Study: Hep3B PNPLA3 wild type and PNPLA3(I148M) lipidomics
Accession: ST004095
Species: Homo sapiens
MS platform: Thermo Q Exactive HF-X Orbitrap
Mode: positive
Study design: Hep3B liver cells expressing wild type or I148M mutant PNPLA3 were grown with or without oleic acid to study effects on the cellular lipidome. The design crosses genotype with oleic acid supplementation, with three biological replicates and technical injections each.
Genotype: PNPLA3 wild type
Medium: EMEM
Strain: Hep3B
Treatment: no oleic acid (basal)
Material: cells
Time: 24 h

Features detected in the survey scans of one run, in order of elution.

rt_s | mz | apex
905 | 1202.9952 | 8.4e5
905 | 723.5102 | 7.9e5
905 | 829.6812 | 7.1e5
905 | 653.4669 | 6.1e5
906 | 595.5295 | 2.2e6
906 | 569.5140 | 1.2e6
906 | 604.6022 | 1.1e6
906 | 679.4818 | 8.3e5
907 | 1207.0782 | 5.7e6
907 | 1125.7989 | 3.3e6
907 | 1130.7535 | 1.8e6
907 | 680.4804 | 1.4e6
907 | 688.5869 | 1.1e6
907 | 1090.7597 | 9.8e5
907 | 265.2525 | 5.7e5
908 | 1233.0946 | 2.7e6
908 | 1228.0089 | 1.0e6
909 | 246.2427 | 6.4e5
909 | 367.3207 | 6.3e5
909 | 1254.0233 | 5.8e5
910 | 1238.0498 | 5.9e6
910 | 621.5451 | 1.5e6
910 | 802.6774 | 1.2e6
910 | 1259.1091 | 8.0e5
911 | 659.5014 | 4.8e6
911 | 274.2738 | 2.9e6
911 | 672.5255 | 9.2e5
911 | 752.6394 | 5.6e5
912 | 1264.0627 | 2.6e6
912 | 972.7345 | 1.7e6
912 | 770.6503 | 1.7e6
912 | 627.5341 | 1.1e6
912 | 668.6172 | 1.1e6
912 | 468.3895 | 7.3e5
913 | 645.5456 | 5.9e6
913 | 1288.0658 | 2.3e6
913 | 1262.0496 | 2.1e6
913 | 361.2735 | 2.0e6
913 | 846.6377 | 1.3e6
913 | 352.2456 | 8.6e5
